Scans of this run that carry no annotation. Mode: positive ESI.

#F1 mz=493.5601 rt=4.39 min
ions <- data.frame(MZ = c(110.072, 120.082, 135.070, 136.078, 166.061, 192.101, 201.123, 207.124, 225.097, 235.116, 237.123, 238.124, 257.136, 265.118, 283.145, 285.135, 371.170, 382.146),
  intensity = c(100, 60, 18, 71, 23, 15, 23, 26, 21, 34, 69, 15, 17, 16, 21, 18, 17, 20))

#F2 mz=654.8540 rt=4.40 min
ions <- data.frame(MZ = c(120.081, 136.076, 155.089, 159.088, 169.099, 183.111, 186.121, 201.121, 207.119, 209.098, 214.117, 254.150, 313.185, 315.126, 316.149, 340.160, 460.207, 640.453),
  intensity = c(26, 23, 21, 21, 20, 23, 93, 24, 20, 21, 100, 22, 31, 17, 22, 21, 18, 18))

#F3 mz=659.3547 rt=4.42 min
ions <- data.frame(MZ = c(120.082, 147.076, 157.060, 159.078, 175.071, 226.155, 228.097, 229.154, 230.159, 246.107, 268.129, 288.117, 315.127, 333.138, 376.222, 472.292, 493.289, 610.355),
  intensity = c(12, 19, 34, 14, 20, 42, 66, 100, 19, 24, 11, 12, 14, 18, 13, 10, 20, 9))

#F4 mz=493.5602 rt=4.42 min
ions <- data.frame(MZ = c(110.073, 120.082, 136.075, 137.079, 166.061, 192.100, 195.088, 201.124, 207.123, 235.117, 236.123, 237.122, 257.134, 285.132, 371.164, 372.167, 382.150, 400.150),
  intensity = c(100, 53, 93, 18, 24, 39, 19, 26, 22, 48, 19, 72, 26, 19, 19, 20, 18, 17))

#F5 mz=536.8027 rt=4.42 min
ions <- data.frame(MZ = c(110.074, 116.073, 120.081, 129.102, 136.079, 157.096, 171.115, 185.090, 191.119, 199.111, 199.181, 226.154, 229.151, 230.158, 337.146, 376.219, 381.200, 493.277),
  intensity = c(22, 16, 43, 35, 34, 34, 18, 29, 20, 14, 15, 51, 100, 18, 25, 14, 14, 18))

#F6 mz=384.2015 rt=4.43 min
ions <- data.frame(MZ = c(111.043, 134.096, 147.042, 152.073, 163.028, 164.068, 176.069, 177.111, 208.096, 232.096, 233.071, 240.119, 256.139, 293.164, 295.198, 331.217, 365.150, 384.206),
  intensity = c(27, 18, 16, 22, 16, 15, 17, 14, 40, 19, 26, 27, 17, 16, 15, 34, 16, 100))

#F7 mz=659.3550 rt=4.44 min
ions <- data.frame(MZ = c(120.079, 129.065, 129.102, 147.077, 157.060, 175.072, 226.154, 228.097, 229.154, 230.156, 246.105, 268.128, 288.117, 313.186, 333.141, 472.295, 592.351, 610.359),
  intensity = c(15, 21, 22, 18, 42, 24, 45, 71, 100, 28, 35, 19, 15, 20, 17, 15, 16, 16))

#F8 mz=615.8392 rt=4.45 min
ions <- data.frame(MZ = c(120.080, 131.082, 159.076, 185.092, 199.107, 200.099, 215.138, 226.154, 228.098, 229.155, 230.155, 246.105, 268.129, 291.174, 307.209, 376.227, 414.246, 513.305),
  intensity = c(13, 17, 39, 9, 14, 9, 11, 33, 13, 100, 12, 11, 12, 11, 10, 13, 10, 10))

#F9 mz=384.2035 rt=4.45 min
ions <- data.frame(MZ = c(110.071, 120.084, 130.063, 149.076, 164.066, 166.086, 167.090, 176.075, 177.119, 180.097, 208.094, 210.118, 225.105, 226.099, 240.122, 241.122, 331.215, 384.205),
  intensity = c(72, 50, 71, 60, 38, 67, 45, 50, 34, 45, 44, 38, 34, 37, 64, 51, 45, 100))

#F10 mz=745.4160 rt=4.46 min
ions <- data.frame(MZ = c(129.106, 209.102, 226.114, 243.122, 301.153, 326.148, 339.157, 342.152, 346.272, 362.095, 388.170, 397.125, 468.070, 469.262, 588.896, 605.646, 742.378, 745.417),
  intensity = c(11, 9, 9, 7, 7, 9, 8, 10, 7, 8, 8, 9, 7, 7, 7, 7, 8, 100))

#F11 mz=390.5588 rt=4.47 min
ions <- data.frame(MZ = c(110.071, 120.080, 129.103, 136.078, 157.133, 178.131, 202.084, 225.096, 235.083, 236.062, 245.183, 253.095, 254.088, 285.133, 322.138, 349.122, 350.108, 367.137),
  intensity = c(100, 87, 68, 33, 51, 28, 33, 37, 36, 30, 27, 47, 27, 41, 27, 31, 58, 35))

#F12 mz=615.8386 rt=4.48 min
ions <- data.frame(MZ = c(120.081, 129.106, 131.084, 159.076, 164.073, 171.112, 173.129, 201.091, 201.122, 215.137, 226.153, 229.154, 230.152, 252.099, 321.128, 356.713, 426.197, 511.280),
  intensity = c(34, 33, 29, 36, 20, 36, 21, 19, 63, 19, 21, 100, 23, 20, 23, 23, 19, 24))

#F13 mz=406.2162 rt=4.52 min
ions <- data.frame(MZ = c(110.074, 113.061, 120.079, 129.100, 141.106, 143.119, 171.111, 189.053, 223.110, 256.098, 269.127, 286.108, 312.129, 339.219, 344.175, 403.710, 404.709, 406.216),
  intensity = c(13, 8, 8, 12, 9, 8, 10, 9, 11, 11, 8, 9, 9, 9, 12, 8, 9, 100))

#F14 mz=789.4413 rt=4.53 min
ions <- data.frame(MZ = c(136.071, 183.144, 217.084, 228.178, 229.114, 255.109, 298.127, 349.176, 370.085, 414.229, 453.246, 459.325, 483.163, 550.179, 689.253, 715.987, 776.741, 789.442),
  intensity = c(5, 3, 3, 5, 4, 5, 4, 3, 3, 3, 3, 3, 3, 3, 3, 4, 3, 100))

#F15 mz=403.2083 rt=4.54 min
ions <- data.frame(MZ = c(120.082, 136.075, 137.049, 169.091, 177.110, 180.105, 196.088, 209.089, 215.138, 233.067, 234.065, 244.127, 249.116, 267.111, 277.099, 359.190, 381.190, 403.211),
  intensity = c(41, 48, 24, 24, 24, 24, 38, 24, 23, 38, 23, 23, 30, 24, 32, 26, 30, 100))

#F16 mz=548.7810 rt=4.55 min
ions <- data.frame(MZ = c(119.081, 120.081, 125.070, 136.075, 159.091, 170.063, 191.117, 215.140, 219.116, 229.156, 233.127, 235.143, 256.145, 284.136, 305.156, 335.169, 417.714, 418.220),
  intensity = c(8, 16, 14, 100, 26, 9, 13, 13, 8, 12, 8, 26, 25, 16, 10, 10, 25, 11))

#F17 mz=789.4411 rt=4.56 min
ions <- data.frame(MZ = c(146.165, 173.091, 196.122, 212.114, 242.927, 283.145, 293.183, 331.099, 411.197, 421.207, 462.209, 491.082, 515.261, 559.722, 621.133, 624.293, 724.806, 789.442),
  intensity = c(11, 9, 9, 9, 9, 13, 9, 9, 9, 10, 14, 10, 9, 9, 9, 9, 10, 100))

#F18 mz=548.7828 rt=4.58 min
ions <- data.frame(MZ = c(116.070, 120.083, 129.106, 136.076, 137.075, 159.091, 219.110, 229.154, 230.156, 235.143, 236.147, 256.141, 263.141, 284.137, 305.164, 404.224, 408.709, 417.718),
  intensity = c(14, 15, 13, 100, 13, 20, 14, 33, 18, 20, 14, 28, 13, 19, 16, 12, 21, 23))

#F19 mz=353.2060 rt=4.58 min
ions <- data.frame(MZ = c(110.060, 110.098, 111.066, 113.096, 113.113, 124.077, 138.065, 138.090, 140.108, 157.094, 164.071, 170.118, 171.119, 172.078, 187.141, 196.099, 210.020, 210.110),
  intensity = c(46, 24, 25, 22, 18, 25, 19, 79, 37, 19, 33, 100, 20, 18, 21, 46, 19, 18))

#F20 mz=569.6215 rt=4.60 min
ions <- data.frame(MZ = c(103.055, 110.071, 120.081, 121.085, 129.102, 136.077, 162.092, 181.110, 207.111, 209.102, 221.129, 229.120, 237.122, 251.148, 260.086, 366.176, 553.274),
  intensity = c(9, 30, 100, 12, 14, 5, 7, 6, 17, 8, 5, 5, 14, 5, 8, 4, 4))

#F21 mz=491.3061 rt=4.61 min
ions <- data.frame(MZ = c(110.073, 120.080, 132.102, 155.081, 157.105, 157.132, 159.088, 197.125, 215.139, 225.170, 253.164, 284.125, 355.282, 366.246, 383.278, 451.340, 468.361, 469.361),
  intensity = c(56, 73, 45, 79, 57, 39, 39, 41, 46, 100, 68, 59, 62, 50, 72, 36, 72, 40))

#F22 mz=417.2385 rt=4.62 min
ions <- data.frame(MZ = c(120.081, 130.063, 132.083, 133.085, 133.107, 159.091, 166.083, 177.113, 180.102, 187.089, 227.150, 229.143, 251.090, 255.154, 294.156, 333.156, 357.126, 377.119),
  intensity = c(22, 34, 21, 100, 16, 26, 17, 31, 25, 28, 16, 15, 16, 16, 17, 15, 17, 21))

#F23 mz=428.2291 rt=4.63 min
ions <- data.frame(MZ = c(120.080, 126.090, 129.109, 133.084, 135.119, 157.132, 171.070, 177.107, 180.102, 181.102, 185.126, 233.068, 237.912, 272.114, 274.072, 303.163, 426.203, 428.229),
  intensity = c(28, 14, 13, 20, 14, 14, 13, 21, 96, 15, 21, 25, 13, 14, 13, 18, 16, 100))

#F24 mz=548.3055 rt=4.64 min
ions <- data.frame(MZ = c(110.071, 120.082, 129.100, 136.076, 169.096, 186.086, 187.106, 189.123, 212.102, 214.115, 296.169, 298.136, 300.156, 314.184, 324.163, 325.157, 325.177, 342.174),
  intensity = c(100, 65, 76, 87, 51, 42, 62, 48, 40, 48, 56, 56, 55, 43, 52, 43, 51, 51))

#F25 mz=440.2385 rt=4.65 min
ions <- data.frame(MZ = c(120.080, 138.090, 150.054, 157.134, 164.070, 180.105, 185.124, 214.088, 215.130, 226.147, 227.102, 234.110, 243.130, 251.113, 269.121, 299.135, 317.148, 399.232),
  intensity = c(66, 27, 38, 42, 36, 39, 30, 28, 32, 25, 27, 27, 40, 100, 63, 41, 68, 42))

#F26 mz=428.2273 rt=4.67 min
ions <- data.frame(MZ = c(66.897, 103.058, 110.073, 150.094, 164.066, 166.060, 170.057, 180.101, 187.141, 220.022, 220.111, 231.157, 237.137, 255.115, 261.147, 298.061, 305.150, 428.229),
  intensity = c(21, 21, 36, 29, 21, 21, 23, 57, 25, 27, 25, 21, 39, 21, 21, 22, 34, 100))

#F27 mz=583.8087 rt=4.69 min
ions <- data.frame(MZ = c(110.069, 120.080, 132.099, 136.076, 141.101, 166.064, 169.096, 181.105, 192.077, 199.109, 199.178, 203.137, 209.100, 210.109, 242.150, 298.139, 300.188, 322.184),
  intensity = c(26, 34, 25, 25, 59, 22, 100, 24, 24, 24, 22, 37, 100, 26, 27, 30, 58, 74))

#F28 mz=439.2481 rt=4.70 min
ions <- data.frame(MZ = c(120.080, 129.099, 133.087, 142.075, 144.078, 145.067, 150.056, 156.074, 162.089, 166.089, 177.111, 178.113, 221.134, 226.146, 248.055, 399.235, 435.214, 437.225),
  intensity = c(56, 36, 100, 31, 38, 21, 28, 27, 55, 31, 86, 28, 36, 24, 26, 22, 29, 23))

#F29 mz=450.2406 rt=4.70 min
ions <- data.frame(MZ = c(110.072, 120.080, 133.085, 138.087, 159.089, 163.031, 177.110, 180.099, 181.106, 185.121, 192.073, 193.099, 201.120, 209.102, 283.135, 447.227, 447.733, 450.240),
  intensity = c(6, 12, 8, 5, 6, 6, 6, 6, 9, 7, 13, 6, 6, 15, 7, 6, 12, 100))

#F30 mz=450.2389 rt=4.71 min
ions <- data.frame(MZ = c(110.072, 120.080, 126.092, 129.102, 133.087, 136.082, 159.085, 162.092, 173.129, 180.099, 181.106, 188.072, 192.076, 209.102, 212.116, 425.728, 447.738, 450.239),
  intensity = c(18, 16, 8, 7, 8, 6, 6, 7, 6, 13, 8, 7, 6, 14, 6, 6, 10, 100))

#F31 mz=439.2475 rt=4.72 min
ions <- data.frame(MZ = c(110.070, 120.081, 124.083, 129.100, 133.085, 134.099, 136.079, 157.141, 162.092, 166.089, 177.111, 199.069, 243.128, 279.170, 297.159, 328.152, 378.097, 399.234),
  intensity = c(30, 66, 28, 23, 100, 23, 24, 29, 31, 42, 77, 26, 26, 22, 30, 21, 21, 24))

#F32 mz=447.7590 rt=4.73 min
ions <- data.frame(MZ = c(110.069, 120.080, 129.100, 145.132, 159.089, 173.128, 177.107, 180.101, 189.048, 212.061, 233.064, 235.117, 245.110, 262.114, 267.132, 329.153, 344.162, 425.726),
  intensity = c(97, 100, 77, 70, 63, 67, 94, 82, 61, 57, 73, 68, 59, 54, 69, 60, 63, 54))

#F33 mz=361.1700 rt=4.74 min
ions <- data.frame(MZ = c(120.083, 136.072, 138.090, 148.073, 151.062, 164.068, 181.045, 200.072, 204.061, 206.074, 209.098, 213.108, 220.130, 239.108, 246.121, 293.163, 347.103, 361.170),
  intensity = c(23, 17, 15, 31, 15, 25, 18, 15, 100, 21, 22, 15, 25, 15, 15, 18, 15, 86))

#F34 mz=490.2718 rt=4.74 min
ions <- data.frame(MZ = c(118.088, 120.080, 129.102, 159.112, 173.127, 174.129, 187.107, 201.122, 205.116, 209.090, 226.117, 233.160, 244.129, 261.159, 304.161, 373.180, 391.195, 476.280),
  intensity = c(19, 10, 33, 17, 100, 23, 9, 15, 40, 12, 17, 12, 24, 12, 8, 14, 17, 7))

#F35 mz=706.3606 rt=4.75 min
ions <- data.frame(MZ = c(110.070, 129.102, 136.079, 171.111, 181.104, 209.103, 212.102, 215.137, 243.132, 247.142, 284.193, 385.245, 413.233, 463.222, 538.226, 539.219, 576.296, 669.256),
  intensity = c(55, 38, 77, 97, 39, 100, 76, 47, 67, 45, 73, 39, 71, 40, 58, 44, 55, 49))

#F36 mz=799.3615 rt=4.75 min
ions <- data.frame(MZ = c(120.080, 132.100, 136.073, 157.094, 168.102, 183.148, 201.093, 209.094, 228.132, 229.152, 230.156, 301.114, 339.193, 363.197, 391.192, 549.285, 637.253, 664.293),
  intensity = c(15, 14, 10, 13, 10, 11, 8, 11, 31, 100, 25, 9, 14, 9, 17, 10, 8, 9))

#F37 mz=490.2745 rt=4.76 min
ions <- data.frame(MZ = c(118.086, 120.081, 128.106, 129.102, 155.117, 159.077, 159.112, 173.127, 186.126, 187.106, 201.123, 205.118, 209.091, 226.117, 233.165, 244.128, 261.159, 391.195),
  intensity = c(16, 17, 9, 45, 8, 9, 23, 100, 10, 10, 16, 47, 21, 23, 22, 21, 10, 9))

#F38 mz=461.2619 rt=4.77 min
ions <- data.frame(MZ = c(120.081, 131.069, 133.088, 136.077, 144.076, 166.090, 177.110, 185.122, 201.080, 221.136, 222.136, 287.147, 293.053, 331.175, 338.144, 358.178, 375.201, 417.126),
  intensity = c(26, 18, 100, 20, 81, 35, 84, 18, 25, 20, 19, 23, 21, 20, 19, 19, 26, 18))

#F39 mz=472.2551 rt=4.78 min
ions <- data.frame(MZ = c(110.071, 129.101, 133.086, 144.077, 158.088, 166.062, 166.088, 177.111, 181.107, 209.103, 218.099, 226.114, 231.104, 244.102, 277.092, 469.251, 469.746, 472.255),
  intensity = c(13, 4, 4, 8, 3, 4, 4, 11, 5, 8, 3, 3, 3, 3, 3, 5, 6, 100))

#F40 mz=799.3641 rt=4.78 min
ions <- data.frame(MZ = c(129.103, 130.063, 136.075, 141.105, 157.094, 159.093, 210.112, 227.101, 228.129, 229.153, 230.155, 316.126, 339.199, 340.176, 478.229, 543.190, 648.230, 728.292),
  intensity = c(11, 11, 11, 12, 11, 10, 10, 14, 19, 100, 22, 10, 13, 10, 10, 10, 11, 11))

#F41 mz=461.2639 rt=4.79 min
ions <- data.frame(MZ = c(102.065, 112.088, 120.081, 124.083, 129.103, 131.077, 133.086, 144.075, 166.083, 168.102, 177.111, 180.105, 185.133, 188.096, 199.094, 209.142, 213.107, 305.160),
  intensity = c(22, 18, 36, 23, 39, 21, 100, 40, 30, 23, 45, 23, 18, 19, 17, 16, 20, 18))

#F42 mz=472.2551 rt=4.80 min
ions <- data.frame(MZ = c(110.072, 120.081, 133.085, 136.079, 144.075, 163.034, 166.085, 177.110, 181.106, 209.103, 218.100, 220.092, 347.166, 368.254, 414.245, 469.247, 469.748, 472.256),
  intensity = c(10, 10, 6, 6, 6, 6, 8, 7, 6, 10, 6, 6, 13, 10, 7, 14, 10, 100))

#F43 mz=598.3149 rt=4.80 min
ions <- data.frame(MZ = c(125.069, 129.103, 136.077, 137.076, 159.088, 171.149, 199.143, 230.109, 240.096, 256.144, 284.134, 417.719, 418.215, 450.244, 472.247, 499.733, 551.290, 552.293),
  intensity = c(25, 30, 100, 21, 20, 71, 36, 24, 19, 18, 26, 20, 37, 20, 31, 19, 39, 26))

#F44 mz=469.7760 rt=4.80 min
ions <- data.frame(MZ = c(110.071, 120.081, 129.101, 133.083, 136.078, 166.062, 180.098, 197.130, 202.082, 210.109, 218.100, 281.083, 286.131, 301.165, 313.145, 347.086, 347.172, 348.176),
  intensity = c(54, 27, 36, 36, 43, 26, 40, 22, 22, 29, 25, 23, 22, 26, 26, 27, 100, 26))

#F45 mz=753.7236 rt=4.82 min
ions <- data.frame(MZ = c(128.106, 173.129, 174.131, 201.122, 202.126, 203.066, 229.118, 243.106, 296.192, 314.204, 316.151, 317.109, 401.744, 429.234, 558.316, 559.309, 575.341, 700.871),
  intensity = c(7, 100, 9, 75, 9, 7, 18, 7, 7, 10, 6, 12, 10, 15, 15, 7, 8, 13))

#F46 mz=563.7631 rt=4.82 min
ions <- data.frame(MZ = c(110.073, 120.081, 136.076, 166.062, 173.126, 192.102, 201.120, 209.101, 217.135, 235.120, 237.123, 238.125, 257.132, 263.099, 283.135, 285.131, 382.188, 400.160),
  intensity = c(38, 34, 37, 22, 36, 17, 23, 16, 16, 33, 100, 47, 18, 18, 16, 19, 19, 32))

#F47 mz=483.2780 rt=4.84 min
ions <- data.frame(MZ = c(102.065, 120.079, 133.086, 134.091, 136.078, 144.075, 164.069, 166.090, 173.129, 175.095, 177.111, 199.093, 212.105, 221.137, 257.130, 305.154, 453.195, 470.209),
  intensity = c(20, 42, 100, 33, 26, 46, 26, 43, 18, 19, 80, 17, 23, 17, 16, 19, 17, 19))

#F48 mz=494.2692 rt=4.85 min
ions <- data.frame(MZ = c(110.075, 120.077, 133.085, 144.078, 166.091, 173.128, 174.077, 177.110, 188.105, 244.095, 277.097, 306.138, 321.119, 454.198, 491.267, 491.763, 492.265, 494.270),
  intensity = c(3, 3, 8, 4, 4, 3, 3, 7, 3, 3, 3, 3, 3, 3, 8, 9, 4, 100))

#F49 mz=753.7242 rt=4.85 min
ions <- data.frame(MZ = c(110.071, 120.082, 136.077, 173.128, 174.129, 181.098, 201.124, 216.140, 298.138, 317.104, 343.204, 347.161, 411.232, 429.237, 510.764, 528.253, 700.871, 701.378),
  intensity = c(13, 18, 12, 100, 30, 11, 91, 12, 13, 13, 12, 12, 12, 18, 13, 20, 12, 14))

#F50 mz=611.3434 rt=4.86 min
ions <- data.frame(MZ = c(127.035, 136.076, 164.065, 164.092, 215.140, 303.165, 329.153, 343.161, 344.170, 345.180, 346.181, 470.263, 471.268, 472.275, 486.258, 487.265, 591.318, 611.341),
  intensity = c(12, 25, 11, 13, 12, 12, 15, 15, 19, 69, 26, 100, 28, 11, 56, 17, 14, 76))

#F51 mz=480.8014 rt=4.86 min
ions <- data.frame(MZ = c(102.068, 110.069, 120.082, 130.067, 133.086, 144.076, 166.086, 167.087, 173.055, 173.125, 177.114, 178.116, 212.116, 263.146, 339.128, 365.238, 391.199, 468.244),
  intensity = c(18, 18, 30, 14, 100, 24, 20, 16, 15, 17, 54, 18, 18, 18, 15, 15, 18, 15))

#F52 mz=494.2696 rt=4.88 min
ions <- data.frame(MZ = c(120.079, 133.087, 144.076, 159.093, 177.109, 181.058, 194.115, 197.132, 210.116, 218.097, 233.069, 321.122, 343.159, 344.159, 469.739, 491.259, 491.763, 494.270),
  intensity = c(13, 10, 10, 7, 5, 8, 5, 6, 6, 6, 7, 5, 6, 6, 6, 11, 7, 100))

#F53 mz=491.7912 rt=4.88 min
ions <- data.frame(MZ = c(120.082, 133.086, 136.077, 144.077, 155.083, 159.110, 166.090, 170.063, 173.129, 199.102, 233.085, 244.130, 279.174, 309.180, 315.115, 345.188, 364.141, 469.260),
  intensity = c(61, 100, 89, 94, 60, 55, 66, 63, 76, 60, 72, 71, 55, 72, 61, 56, 78, 60))

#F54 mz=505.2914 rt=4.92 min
ions <- data.frame(MZ = c(102.067, 133.086, 134.085, 144.075, 146.095, 155.099, 166.087, 175.056, 175.099, 177.111, 188.106, 193.095, 200.141, 201.147, 221.083, 221.140, 228.135, 328.169),
  intensity = c(15, 82, 13, 54, 24, 15, 23, 15, 15, 100, 15, 14, 72, 19, 16, 28, 16, 14))

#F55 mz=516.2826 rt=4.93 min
ions <- data.frame(MZ = c(120.080, 129.102, 133.085, 134.091, 136.077, 144.077, 157.135, 166.086, 177.113, 251.078, 309.192, 344.169, 391.205, 419.225, 513.270, 513.776, 514.775, 516.283),
  intensity = c(4, 2, 8, 2, 3, 3, 2, 4, 4, 2, 2, 2, 2, 2, 4, 4, 2, 100))

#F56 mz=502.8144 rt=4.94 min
ions <- data.frame(MZ = c(102.069, 120.081, 124.081, 133.086, 136.077, 138.092, 144.075, 146.094, 166.088, 177.113, 200.133, 201.125, 209.100, 221.136, 228.130, 235.117, 301.155, 468.247),
  intensity = c(41, 24, 25, 100, 20, 32, 42, 18, 20, 53, 18, 26, 20, 17, 17, 23, 22, 19))

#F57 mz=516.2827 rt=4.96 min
ions <- data.frame(MZ = c(110.074, 120.086, 129.101, 140.075, 156.078, 169.078, 169.098, 173.132, 177.110, 180.099, 181.105, 187.091, 227.122, 229.152, 238.119, 341.114, 371.190, 516.281),
  intensity = c(6, 6, 7, 6, 7, 6, 7, 6, 9, 6, 6, 6, 6, 13, 6, 6, 7, 100))

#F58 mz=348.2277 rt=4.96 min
ions <- data.frame(MZ = c(108.081, 120.081, 126.092, 148.074, 150.091, 166.085, 168.102, 169.105, 233.163, 258.165, 275.175, 278.188, 285.162, 301.155, 343.164, 344.171, 345.171, 348.224),
  intensity = c(47, 26, 45, 27, 94, 26, 100, 26, 29, 29, 28, 43, 31, 35, 32, 64, 26, 28))

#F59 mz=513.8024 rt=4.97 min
ions <- data.frame(MZ = c(102.066, 110.072, 133.086, 136.074, 144.077, 146.092, 155.082, 166.092, 177.113, 200.135, 229.151, 233.155, 283.106, 284.070, 284.142, 301.121, 391.181, 410.239),
  intensity = c(60, 64, 100, 41, 35, 38, 82, 53, 59, 31, 44, 38, 32, 35, 36, 30, 30, 31))

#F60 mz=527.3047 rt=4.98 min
ions <- data.frame(MZ = c(102.069, 120.082, 124.084, 133.086, 144.077, 146.092, 157.135, 166.090, 173.089, 177.112, 185.129, 186.122, 220.168, 221.140, 229.156, 245.194, 305.152, 313.193),
  intensity = c(24, 14, 21, 83, 69, 14, 38, 46, 27, 100, 59, 18, 14, 29, 20, 16, 18, 15))

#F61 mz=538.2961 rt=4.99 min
ions <- data.frame(MZ = c(122.066, 133.085, 134.091, 144.078, 164.075, 166.088, 177.112, 221.136, 240.116, 262.118, 277.094, 280.162, 284.133, 297.155, 535.285, 535.784, 536.296, 538.298),
  intensity = c(2, 4, 2, 4, 2, 3, 6, 3, 2, 2, 3, 2, 2, 2, 4, 3, 2, 100))

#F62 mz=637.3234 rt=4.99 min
ions <- data.frame(MZ = c(110.071, 141.102, 201.125, 287.137, 301.116, 303.123, 305.148, 343.164, 344.173, 345.176, 346.170, 397.226, 468.250, 469.256, 470.260, 512.240, 513.240, 637.321),
  intensity = c(6, 4, 4, 5, 5, 5, 4, 37, 100, 31, 6, 5, 5, 17, 5, 17, 6, 39))

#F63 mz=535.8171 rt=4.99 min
ions <- data.frame(MZ = c(103.006, 110.073, 120.081, 133.087, 144.079, 164.072, 166.088, 173.092, 177.111, 178.117, 188.105, 210.113, 221.138, 227.115, 241.114, 284.139, 294.169, 375.204),
  intensity = c(18, 26, 24, 100, 42, 23, 52, 18, 74, 19, 49, 24, 49, 19, 19, 21, 19, 21))

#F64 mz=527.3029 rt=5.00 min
ions <- data.frame(MZ = c(102.068, 122.062, 129.103, 131.068, 133.086, 144.076, 146.094, 157.132, 173.091, 177.111, 183.111, 185.127, 187.067, 199.177, 213.163, 221.138, 239.176, 284.198),
  intensity = c(24, 16, 17, 16, 100, 35, 15, 62, 45, 51, 22, 76, 14, 14, 17, 21, 19, 40))

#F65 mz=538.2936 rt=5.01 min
ions <- data.frame(MZ = c(120.084, 129.102, 130.079, 133.090, 136.077, 143.116, 144.076, 159.094, 166.089, 177.112, 180.102, 210.109, 277.099, 297.152, 535.276, 535.785, 536.292, 538.292),
  intensity = c(3, 3, 3, 7, 6, 3, 5, 4, 7, 9, 4, 4, 3, 3, 11, 8, 4, 100))

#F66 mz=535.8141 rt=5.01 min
ions <- data.frame(MZ = c(120.078, 129.103, 133.086, 134.089, 136.078, 144.077, 173.092, 177.113, 201.121, 210.105, 221.136, 297.136, 304.125, 364.157, 364.197, 391.179, 425.132, 500.113),
  intensity = c(36, 36, 75, 39, 49, 44, 39, 100, 33, 54, 40, 34, 40, 33, 33, 36, 36, 32))

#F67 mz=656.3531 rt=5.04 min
ions <- data.frame(MZ = c(120.082, 121.085, 136.076, 173.055, 173.123, 177.101, 183.077, 187.108, 215.141, 230.075, 233.126, 233.164, 250.165, 293.112, 349.148, 377.142, 436.766, 593.357),
  intensity = c(94, 35, 89, 72, 37, 32, 40, 38, 34, 100, 34, 39, 40, 32, 78, 56, 38, 42))

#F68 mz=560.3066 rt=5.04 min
ions <- data.frame(MZ = c(120.082, 129.106, 133.086, 136.076, 144.075, 166.090, 173.127, 177.112, 181.105, 219.117, 221.137, 229.156, 287.142, 447.139, 557.291, 557.798, 558.307, 560.308),
  intensity = c(3, 2, 9, 2, 6, 4, 2, 7, 2, 3, 2, 2, 2, 2, 3, 4, 4, 100))

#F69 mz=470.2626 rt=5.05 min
ions <- data.frame(MZ = c(110.072, 136.078, 137.081, 156.077, 166.085, 182.062, 218.093, 229.046, 235.136, 257.141, 285.156, 337.174, 344.170, 345.181, 346.128, 346.183, 468.247, 470.261),
  intensity = c(38, 30, 24, 20, 49, 21, 22, 26, 21, 23, 22, 19, 31, 100, 66, 43, 21, 52))

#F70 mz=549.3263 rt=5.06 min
ions <- data.frame(MZ = c(120.082, 129.105, 133.089, 136.078, 144.080, 155.097, 159.095, 166.092, 177.114, 178.116, 195.120, 196.100, 213.164, 248.150, 265.173, 358.149, 419.228, 437.245),
  intensity = c(16, 11, 100, 12, 47, 14, 15, 26, 83, 13, 10, 14, 11, 11, 12, 13, 10, 12))

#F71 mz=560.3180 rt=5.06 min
ions <- data.frame(MZ = c(110.074, 129.108, 133.088, 144.080, 154.088, 159.097, 165.049, 166.090, 177.115, 188.105, 227.179, 233.073, 551.312, 557.313, 557.811, 558.294, 558.817, 560.318),
  intensity = c(2, 2, 8, 8, 2, 3, 3, 3, 6, 3, 3, 3, 2, 6, 5, 2, 3, 100))

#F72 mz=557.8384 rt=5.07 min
ions <- data.frame(MZ = c(120.084, 130.071, 133.089, 134.095, 144.079, 166.092, 176.067, 177.114, 188.108, 199.181, 221.139, 301.208, 331.176, 343.164, 347.149, 378.112, 391.187, 479.243),
  intensity = c(14, 15, 100, 17, 43, 20, 16, 56, 20, 15, 27, 16, 21, 16, 15, 14, 15, 18))

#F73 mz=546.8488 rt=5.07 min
ions <- data.frame(MZ = c(133.088, 136.080, 144.082, 155.100, 159.096, 166.091, 168.109, 177.114, 183.115, 185.157, 187.088, 214.105, 221.142, 229.058, 229.154, 284.106, 343.169, 545.294),
  intensity = c(100, 16, 30, 12, 13, 18, 18, 59, 10, 10, 9, 10, 18, 11, 9, 14, 13, 13))

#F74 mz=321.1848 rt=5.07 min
ions <- data.frame(MZ = c(108.083, 109.087, 122.099, 126.094, 134.098, 136.079, 148.078, 150.094, 151.097, 168.105, 169.109, 178.090, 179.092, 196.100, 233.167, 261.163, 275.179, 303.172),
  intensity = c(74, 9, 8, 21, 8, 74, 6, 100, 11, 63, 5, 48, 7, 22, 6, 6, 7, 9))

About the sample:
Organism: Homo sapiens
Acquired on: maXis
Study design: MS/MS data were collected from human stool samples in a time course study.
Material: stool
Method: maXis instrument, MS/MS
Dataset: Human Stool Study from Human Stool
Keywords: Human, Time Course, Stool
